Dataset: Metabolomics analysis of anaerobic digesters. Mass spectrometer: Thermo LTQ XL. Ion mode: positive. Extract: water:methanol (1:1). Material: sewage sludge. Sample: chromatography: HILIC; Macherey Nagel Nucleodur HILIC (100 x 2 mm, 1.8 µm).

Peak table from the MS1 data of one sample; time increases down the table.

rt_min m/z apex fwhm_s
9.83 205.118 1.4e4 7
9.83 289.113 1.4e4 32
9.83 354.040 1.4e4 13
9.83 286.128 1.3e4 19
9.83 338.968 1.3e4 6
9.83 306.264 1.1e4 13
9.83 327.029 1.1e4 7
9.83 524.306 8.6e3 10
9.83 361.208 8.2e3 9
9.84 60.044 4.3e5 23
9.84 308.096 2.6e5 31
9.84 120.966 1.4e5 8
9.84 305.047 8.9e4 15
9.84 322.074 8.0e4 13
9.84 326.068 4.4e4 13
9.84 104.992 3.9e4 30
9.84 166.114 8.8e3 30
9.86 246.145 2.0e4 10
9.86 620.399 1.5e4 7
9.86 104.107 1.4e4 14
9.87 218.033 4.5e4 63
9.87 178.125 3.4e4 19
9.87 247.057 2.9e4 8
9.87 343.003 2.3e4 12
9.89 406.203 1.3e4 11
9.90 197.059 2.2e4 8
9.90 656.471 1.2e4 9
9.90 77.071 1.1e4 30
9.92 246.206 3.0e4 15
9.92 609.175 2.4e4 12
9.92 378.979 1.5e4 4
9.92 363.006 1.5e4 4
9.92 593.201 1.1e4 28
9.92 222.152 9.8e3 48
9.93 165.113 2.3e5 21
9.93 165.109 1.9e5 10
9.93 281.189 5.7e4 4
9.93 263.178 5.7e4 5
9.93 449.216 5.4e4 4
9.93 146.094 1.5e4 5
9.95 342.027 3.4e4 4
9.95 222.112 1.4e4 9
9.95 146.095 1.1e4 7
9.96 361.121 1.9e4 24
9.96 274.274 1.9e4 6
9.96 286.097 1.7e4 17
9.96 151.096 1.3e4 4
9.96 326.053 1.3e4 4
9.98 303.059 1.9e5 8
9.98 320.087 8.2e4 11
9.98 320.084 7.5e4 9
9.98 303.083 6.3e4 8
9.98 320.078 3.2e4 17
9.98 320.110 2.8e4 11
9.98 320.067 1.2e4 8
9.99 268.096 2.7e4 14
9.99 613.641 2.0e4 10
10.01 622.155 4.2e5 8
10.01 605.128 2.6e5 10
10.01 321.090 4.0e4 15
10.01 362.105 1.6e4 11
10.01 82.096 1.4e4 7
10.02 630.668 1.8e4 9
10.02 590.425 1.3e4 24
10.02 324.086 1.3e4 11
10.02 270.094 1.1e4 15
10.02 166.114 9.9e3 14
10.02 303.681 8.7e3 6
10.04 303.076 1.6e5 10
10.04 320.103 7.8e4 7
10.04 303.054 7.4e4 14
10.04 279.159 1.8e4 19
10.07 302.992 2.4e4 22
10.07 146.093 8.7e3 4
10.07 571.168 8.3e3 9
10.08 268.103 6.9e4 30
10.08 502.373 2.9e4 19
10.08 320.112 2.7e4 15
10.08 307.059 2.7e4 12
10.08 326.053 1.7e4 4
10.08 303.034 1.5e4 4
10.08 303.107 1.4e4 11
10.08 286.125 1.3e4 11
10.08 269.101 1.3e4 16
10.09 303.042 3.1e4 14
10.11 458.347 2.8e4 24
10.11 370.295 2.4e4 19
10.11 303.144 2.1e4 9
10.12 288.118 2.4e4 17
10.12 320.080 2.3e4 12
10.12 414.321 1.9e4 25
10.12 286.102 1.4e4 7
10.14 132.102 1.7e4 13
10.14 303.038 1.4e4 12
10.15 303.077 8.5e4 11
10.15 320.089 7.7e4 10
10.15 303.144 2.2e4 19
10.15 150.094 1.4e4 51
10.15 246.145 1.0e4 8
10.17 164.107 6.0e4 4
